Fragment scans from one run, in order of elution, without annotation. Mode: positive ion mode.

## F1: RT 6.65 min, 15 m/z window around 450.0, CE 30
mz <- c(299.221, 113.096, 85.102, 182.950, 57.071, 93.037, 95.086, 300.223, 89.060, 69.071, 449.213, 239.149, 81.070, 149.023, 71.086, 109.102, 164.985, 184.946, 83.086, 185.029, 445.161, 428.133, 341.237, 443.336, 133.086, 437.312, 55.055, 171.014, 341.305, 97.101, 75.027, 450.304, 67.055, 90.977, 123.117, 271.061)
intensity <- c(100, 54, 47, 46, 39, 31, 30, 23, 22, 21, 19, 18, 18, 17, 16, 16, 15, 13, 13, 13, 13, 13, 12, 11, 11, 11, 10, 10, 9, 9, 8, 8, 8, 8, 8, 8)

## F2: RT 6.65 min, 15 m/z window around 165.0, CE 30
mz <- c(163.039, 163.111, 132.959, 109.065, 149.023, 122.974, 104.964, 90.948, 89.071, 123.080, 81.070, 158.154, 107.086, 72.046, 95.049, 119.951, 51.941, 95.086, 153.091, 93.070, 150.969, 114.948, 72.938, 109.101, 83.086, 69.071, 67.936, 93.037, 79.055, 105.070, 137.060, 163.977, 56.944, 102.092, 121.101, 135.044)
intensity <- c(100, 99, 99, 93, 88, 73, 72, 68, 66, 65, 61, 54, 52, 49, 41, 41, 37, 37, 35, 34, 33, 31, 31, 30, 29, 29, 29, 28, 27, 25, 25, 25, 23, 23, 23, 22)

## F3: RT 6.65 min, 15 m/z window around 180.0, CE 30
mz <- c(159.013, 149.023, 123.081, 132.959, 95.086, 105.034, 81.070, 163.977, 51.941, 119.951, 93.070, 178.107, 132.102, 177.956, 116.966, 107.086, 102.948, 73.029, 179.106, 173.078, 109.065, 130.982, 88.022, 109.101, 119.086, 163.039, 121.101, 150.951, 180.101, 69.071, 137.096, 55.055, 67.936, 67.055, 83.086, 91.055)
intensity <- c(100, 75, 74, 62, 56, 52, 48, 47, 45, 42, 37, 36, 35, 35, 34, 34, 33, 33, 32, 32, 31, 30, 29, 29, 29, 29, 28, 28, 28, 27, 26, 25, 25, 25, 25, 23)

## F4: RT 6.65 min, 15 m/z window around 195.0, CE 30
mz <- c(74.097, 69.071, 57.071, 95.086, 194.117, 81.070, 139.111, 89.060, 109.101, 111.117, 123.080, 121.101, 195.174, 95.050, 191.142, 135.044, 83.086, 55.055, 67.055, 187.009, 93.070, 167.070, 100.076, 119.086, 107.086, 109.065, 71.050, 135.117, 137.096, 191.085, 85.065, 105.070, 93.037, 79.055, 193.121, 193.158)
intensity <- c(100, 87, 64, 61, 60, 51, 44, 43, 42, 40, 38, 38, 38, 37, 37, 37, 37, 34, 32, 31, 30, 29, 29, 28, 28, 28, 27, 27, 26, 22, 21, 21, 21, 20, 20, 18)

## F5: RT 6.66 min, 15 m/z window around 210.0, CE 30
mz <- c(141.000, 149.023, 158.027, 202.964, 57.071, 201.024, 95.050, 95.086, 209.153, 81.070, 209.116, 107.086, 121.101, 109.101, 192.962, 171.014, 69.070, 191.143, 123.081, 93.070, 53.039, 177.956, 55.055, 83.086, 67.055, 186.969, 80.948, 119.086, 109.065, 207.137, 93.037, 135.117, 187.008, 151.076, 116.053, 123.116)
intensity <- c(100, 96, 69, 68, 65, 59, 57, 56, 55, 47, 44, 40, 39, 36, 34, 34, 33, 31, 28, 27, 26, 26, 25, 25, 25, 24, 23, 23, 22, 22, 21, 21, 21, 21, 21, 21)

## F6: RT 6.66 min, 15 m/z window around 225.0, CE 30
mz <- c(225.043, 224.128, 90.977, 93.070, 95.050, 141.000, 95.086, 165.054, 81.070, 215.039, 69.071, 57.071, 109.102, 219.046, 67.055, 185.030, 107.086, 121.101, 192.962, 83.086, 79.055, 123.081, 53.039, 121.065, 97.065, 58.066, 135.117, 91.054, 55.055, 219.174, 222.113, 105.045, 123.117, 109.065, 97.101, 223.062)
intensity <- c(100, 79, 60, 52, 47, 36, 35, 31, 30, 28, 28, 27, 27, 25, 24, 24, 23, 23, 21, 20, 20, 19, 19, 18, 18, 18, 15, 15, 15, 14, 13, 12, 12, 12, 12, 12)

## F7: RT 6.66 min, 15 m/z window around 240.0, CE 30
mz <- c(237.079, 58.066, 57.071, 238.080, 223.063, 91.058, 81.070, 95.086, 123.117, 239.073, 71.086, 235.169, 69.071, 185.096, 67.055, 226.894, 83.086, 237.146, 109.101, 121.101, 73.047, 89.060, 107.086, 218.868, 85.102, 179.106, 93.070, 107.053, 135.117, 55.055, 93.037, 135.081, 224.064, 209.117, 97.101, 97.065)
intensity <- c(100, 35, 28, 23, 22, 17, 16, 15, 13, 12, 10, 10, 10, 10, 9, 9, 9, 8, 8, 7, 6, 6, 6, 6, 6, 6, 6, 6, 5, 5, 5, 5, 4, 4, 4, 4)

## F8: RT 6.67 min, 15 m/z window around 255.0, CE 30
mz <- c(149.023, 57.071, 71.086, 95.086, 81.070, 249.184, 69.071, 109.101, 83.086, 98.984, 67.055, 209.117, 121.028, 218.868, 97.101, 251.125, 55.055, 253.141, 107.086, 121.101, 150.027, 123.117, 51.941, 111.044, 65.039, 93.037, 119.086, 88.076, 109.065)
intensity <- c(100, 36, 23, 19, 16, 16, 14, 11, 10, 9, 9, 8, 8, 8, 7, 7, 7, 7, 6, 6, 6, 6, 6, 5, 5, 5, 5, 4, 4)

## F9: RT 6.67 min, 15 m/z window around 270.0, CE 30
mz <- c(57.071, 71.086, 95.086, 81.070, 85.102, 67.055, 69.071, 109.101, 83.086, 97.101, 55.055, 218.868, 123.117, 88.076, 111.117, 51.941, 121.101, 107.086, 70.066, 265.178, 93.070, 137.132, 106.086, 219.870, 267.268, 270.312, 236.878, 85.065, 220.885, 135.117, 269.247, 123.080, 265.252, 71.050)
intensity <- c(100, 71, 67, 49, 39, 33, 32, 30, 27, 23, 19, 16, 14, 10, 9, 8, 8, 6, 6, 6, 6, 6, 6, 5, 5, 5, 5, 5, 5, 5, 5, 4, 4, 4)

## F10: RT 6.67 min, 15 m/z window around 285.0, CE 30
mz <- c(149.023, 284.294, 57.071, 71.086, 150.027, 167.034, 69.071, 95.086, 282.278, 83.086, 285.301, 81.070, 283.261, 218.868, 109.101, 97.102)
intensity <- c(100, 27, 16, 11, 9, 8, 7, 6, 6, 6, 5, 5, 5, 4, 4, 4)

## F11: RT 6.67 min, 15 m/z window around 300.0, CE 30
mz <- c(299.061, 57.071, 299.293, 218.868, 69.070, 81.070, 95.086, 113.096, 85.102, 298.310, 109.102, 83.086, 71.086, 283.031, 67.055, 93.037, 97.102, 121.101, 55.055, 300.062, 282.279, 107.086, 299.221, 93.070, 123.117, 300.296, 88.076, 90.977, 91.058, 237.111, 123.081, 266.999, 149.023, 135.117, 236.879, 51.941)
intensity <- c(100, 90, 62, 46, 44, 41, 40, 40, 39, 38, 34, 30, 30, 26, 25, 24, 24, 24, 24, 23, 21, 20, 20, 18, 18, 18, 17, 17, 16, 16, 14, 14, 13, 13, 13, 13)

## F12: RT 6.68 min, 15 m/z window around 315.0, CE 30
mz <- c(93.037, 313.273, 91.058, 77.042, 57.071, 71.086, 75.027, 95.086, 209.117, 105.073, 237.112, 69.071, 83.086, 79.022, 85.102, 97.102, 81.070, 314.277, 61.011, 109.101, 310.309, 67.055, 59.032, 73.047, 55.055, 57.034, 119.089, 309.203, 111.117, 255.122, 123.117, 95.016, 133.104, 311.184, 121.101, 72.938)
intensity <- c(100, 84, 77, 70, 58, 36, 26, 25, 25, 24, 24, 23, 23, 23, 22, 21, 19, 18, 16, 15, 15, 15, 14, 14, 12, 11, 10, 10, 9, 9, 8, 8, 8, 7, 7, 6)

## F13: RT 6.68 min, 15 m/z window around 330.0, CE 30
mz <- c(93.037, 325.292, 75.027, 326.294, 94.036)
intensity <- c(100, 57, 48, 12, 4)

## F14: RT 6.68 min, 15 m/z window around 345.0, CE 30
mz <- c(329.323, 341.305, 93.037, 91.058, 57.071, 77.042, 75.027, 71.086, 330.326, 342.308, 105.073, 85.102, 59.032, 95.086, 61.011, 73.047, 83.086, 97.102, 81.070, 343.340, 69.071, 79.021, 57.034, 67.055, 119.089, 145.104, 109.102, 111.117, 331.325, 133.104, 55.055, 147.120)
intensity <- c(100, 73, 60, 44, 38, 36, 32, 31, 27, 20, 18, 18, 14, 14, 13, 13, 12, 12, 11, 10, 10, 9, 8, 8, 8, 7, 6, 6, 6, 5, 5, 4)

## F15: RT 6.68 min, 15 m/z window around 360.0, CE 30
mz <- c(57.071, 341.304, 71.086, 93.037, 95.086, 85.102, 81.070, 267.268, 353.265, 97.102, 109.101, 342.307, 83.086, 67.055, 75.027, 69.071, 107.053, 123.117, 111.117, 55.055, 137.132, 323.277, 345.319, 354.269, 358.368, 268.272, 343.313, 90.977, 249.257, 285.280, 57.034, 99.117, 91.057, 89.060, 58.074, 93.070)
intensity <- c(100, 97, 82, 68, 57, 46, 44, 43, 37, 34, 32, 28, 28, 27, 25, 21, 15, 15, 13, 12, 11, 10, 10, 10, 9, 9, 7, 7, 6, 6, 6, 5, 5, 5, 5, 4)

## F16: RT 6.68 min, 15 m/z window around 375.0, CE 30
mz <- c(93.037, 91.058, 75.027, 369.317, 355.068, 69.071, 73.047, 95.016, 81.070, 368.336, 57.071, 80.948, 363.306, 95.086, 83.086, 121.101, 86.278, 71.086, 200.357, 148.171, 125.666, 244.333, 210.815, 189.636, 162.126, 276.580, 229.188, 55.055, 67.432, 204.418, 70.451, 62.520, 52.749, 55.012)
intensity <- c(100, 73, 59, 42, 36, 35, 34, 32, 32, 31, 30, 29, 28, 27, 26, 22, 22, 22, 21, 21, 21, 21, 20, 20, 20, 20, 19, 18, 18, 18, 17, 17, 17, 16)

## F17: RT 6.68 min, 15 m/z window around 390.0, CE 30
mz <- c(149.023, 71.086, 167.034, 57.071, 150.027)
intensity <- c(100, 17, 15, 11, 9)

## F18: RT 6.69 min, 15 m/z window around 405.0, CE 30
mz <- c(57.071, 95.086, 81.070, 93.037, 107.053, 69.070, 71.086, 399.352, 267.267, 109.101, 83.086, 55.055, 80.948, 169.034, 67.055, 183.050, 89.060, 123.117, 97.101, 167.055, 85.102, 171.014, 400.348, 399.306, 121.101, 75.027, 385.312, 195.122, 172.993, 91.058, 137.132, 101.060, 268.272, 403.296, 77.042, 79.055)
intensity <- c(100, 87, 76, 75, 74, 74, 67, 60, 57, 52, 47, 42, 41, 40, 38, 35, 34, 34, 33, 30, 28, 28, 27, 27, 26, 26, 26, 23, 21, 20, 20, 19, 18, 17, 17, 17)

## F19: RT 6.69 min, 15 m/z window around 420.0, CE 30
mz <- c(413.266, 414.269, 149.023, 71.086, 301.140, 415.272, 57.071, 119.086, 189.017)
intensity <- c(100, 33, 13, 7, 7, 7, 6, 5, 5)

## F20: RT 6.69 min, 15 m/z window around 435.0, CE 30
mz <- c(80.948, 239.149, 89.060, 57.071, 93.037, 82.945, 95.086, 109.101, 69.071, 133.086, 83.086, 171.014, 410.380, 149.023, 71.086, 90.977, 97.102, 123.117, 81.070, 167.055, 185.030, 226.951, 169.034, 85.102, 75.027, 107.052, 237.079, 137.132, 164.984, 67.055, 313.274, 91.058, 119.085, 111.117, 123.081, 431.336)
intensity <- c(100, 76, 69, 58, 51, 41, 39, 37, 36, 35, 34, 32, 32, 32, 32, 31, 26, 25, 25, 25, 24, 21, 21, 20, 20, 20, 20, 18, 18, 17, 16, 16, 16, 16, 15, 15)

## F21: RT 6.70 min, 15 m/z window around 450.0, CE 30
mz <- c(57.071, 299.221, 182.951, 93.037, 187.075, 95.086, 89.060, 85.102, 113.096, 149.023, 69.071, 71.086, 443.335, 449.212, 271.134, 185.029, 59.061, 109.101, 123.117, 428.134, 81.070, 445.161, 239.149, 83.086, 60.082, 327.195, 91.058, 184.949, 67.055, 437.312, 80.948, 133.086, 423.329, 55.055, 97.102, 64.978)
intensity <- c(100, 95, 87, 79, 75, 70, 63, 56, 56, 53, 46, 44, 42, 40, 39, 39, 38, 38, 34, 34, 34, 31, 31, 30, 29, 29, 26, 25, 25, 24, 23, 23, 22, 22, 22, 22)

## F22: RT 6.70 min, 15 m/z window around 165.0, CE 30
mz <- c(149.023, 163.039, 150.027, 163.112, 132.959, 109.065, 135.044, 133.028, 121.029, 89.071, 123.080, 104.964, 95.050, 81.070, 90.948)
intensity <- c(100, 31, 9, 6, 6, 5, 5, 5, 5, 5, 4, 4, 4, 4, 4)

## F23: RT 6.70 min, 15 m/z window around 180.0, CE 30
mz <- c(149.023, 163.039, 159.013, 132.959, 105.034, 163.977, 95.086, 123.080, 51.941, 150.027, 173.078, 119.951, 116.966, 177.956, 121.101, 81.070, 73.029, 179.106, 102.949, 150.951, 93.070, 88.022, 109.101, 107.086, 67.936, 137.096, 132.102, 61.011, 178.107, 130.982, 180.101, 119.086, 58.066, 152.967, 83.086, 57.071)
intensity <- c(100, 47, 23, 15, 12, 12, 11, 11, 10, 10, 10, 10, 9, 9, 9, 9, 9, 9, 8, 8, 8, 7, 7, 7, 7, 7, 7, 7, 7, 6, 6, 6, 6, 6, 6, 5)

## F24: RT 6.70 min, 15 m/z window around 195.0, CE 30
mz <- c(74.097, 69.071, 57.071, 81.070, 95.086, 89.060, 194.117, 95.049, 83.086, 139.112, 195.174, 107.086, 135.117, 135.044, 121.101, 109.101, 167.070, 111.117, 100.076, 191.142, 93.070, 55.055, 187.009, 135.080, 137.096, 119.086, 123.081, 191.085, 133.101, 71.050, 67.055, 91.054, 97.065, 109.065, 193.123, 123.117)
intensity <- c(100, 84, 63, 54, 53, 47, 47, 42, 41, 41, 40, 39, 37, 37, 37, 37, 37, 36, 36, 35, 33, 30, 29, 27, 26, 26, 26, 22, 22, 21, 21, 21, 20, 20, 19, 18)

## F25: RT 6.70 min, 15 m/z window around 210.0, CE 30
mz <- c(149.023, 141.000, 202.964, 57.071, 158.027, 95.049, 95.086, 81.070, 209.153, 201.024, 69.070, 209.116, 192.961, 191.143, 109.101, 83.086, 171.014, 121.101, 107.086, 80.948, 67.055, 55.055, 177.956, 163.977, 97.065, 109.065, 88.076, 116.053, 85.065, 97.101, 93.071, 105.071, 135.116, 186.969, 79.055, 123.117)
intensity <- c(100, 95, 72, 63, 61, 59, 55, 53, 47, 45, 44, 44, 38, 37, 36, 36, 35, 35, 32, 31, 30, 30, 27, 27, 27, 25, 24, 24, 23, 23, 23, 22, 22, 22, 22, 22)

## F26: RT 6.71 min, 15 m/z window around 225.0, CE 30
mz <- c(90.977, 225.043, 224.128, 95.050, 93.070, 95.086, 141.001, 57.071, 219.046, 215.040, 165.054, 81.070, 69.070, 79.055, 53.039, 109.101, 83.086, 192.962, 121.101, 185.030, 121.065, 67.055, 107.086, 123.080, 55.055, 91.055, 58.066, 223.133, 221.153, 97.065, 222.112, 71.086, 123.117, 219.174, 97.102, 71.050)
intensity <- c(100, 64, 54, 34, 34, 26, 25, 24, 22, 21, 19, 19, 18, 16, 16, 15, 14, 14, 14, 13, 12, 12, 12, 12, 11, 11, 11, 10, 10, 10, 10, 9, 8, 8, 8, 8)

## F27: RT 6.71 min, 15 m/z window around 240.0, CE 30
mz <- c(237.079, 58.066, 57.071, 223.063, 81.070, 95.086, 238.080, 91.058, 235.169, 123.117, 226.893, 71.086, 69.071, 185.096, 239.073, 67.055, 237.147, 55.055, 83.086, 109.101, 89.060, 107.086, 121.101, 107.052, 73.047, 85.102, 93.071, 218.868, 135.080, 133.101, 224.065, 79.055, 97.102, 208.883, 111.044, 83.049)
intensity <- c(100, 45, 35, 23, 23, 22, 19, 17, 15, 14, 14, 14, 12, 12, 11, 11, 10, 9, 9, 8, 8, 7, 7, 7, 7, 6, 6, 5, 5, 5, 5, 5, 5, 4, 4, 4)

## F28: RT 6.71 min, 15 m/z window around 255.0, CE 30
mz <- c(149.023, 57.071, 71.086, 150.027, 121.028, 81.070, 95.086, 249.184, 65.039, 69.071, 111.044)
intensity <- c(100, 26, 18, 8, 7, 6, 6, 5, 5, 5, 5)

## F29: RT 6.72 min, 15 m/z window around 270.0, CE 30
mz <- c(57.071, 71.086, 95.086, 81.070, 85.102, 69.071, 67.055, 83.086, 109.101, 218.868, 97.102, 270.315, 55.055, 123.117, 88.076, 51.941, 111.117, 121.101, 93.070, 107.085, 265.179, 93.037, 106.087, 220.885, 236.878, 219.871, 135.117, 70.066, 71.050, 265.253, 267.120, 85.065, 96.089, 209.117, 53.003, 72.089)
intensity <- c(100, 73, 66, 49, 37, 37, 33, 32, 32, 25, 24, 21, 21, 15, 14, 11, 11, 10, 9, 9, 8, 8, 8, 8, 7, 7, 7, 7, 7, 7, 6, 6, 5, 5, 5, 5)

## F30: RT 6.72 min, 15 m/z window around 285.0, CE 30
mz <- c(149.023, 284.295, 57.071, 150.027, 71.086, 167.034)
intensity <- c(100, 11, 10, 9, 8, 8)

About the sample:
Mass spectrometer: Thermo Q Exactive Orbitrap
Study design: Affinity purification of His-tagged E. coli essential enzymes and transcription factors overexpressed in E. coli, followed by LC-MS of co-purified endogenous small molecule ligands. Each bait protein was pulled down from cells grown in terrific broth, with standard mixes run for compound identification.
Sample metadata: run type: standard; method: positive ion mode, C18 reversed phase; material: small molecule standard mixes; chromatography: Reversed phase; Thermo Hypersil GOLD aQ C18 (100 x 2.1mm,1.9um); pulldowngroup: standards
Title: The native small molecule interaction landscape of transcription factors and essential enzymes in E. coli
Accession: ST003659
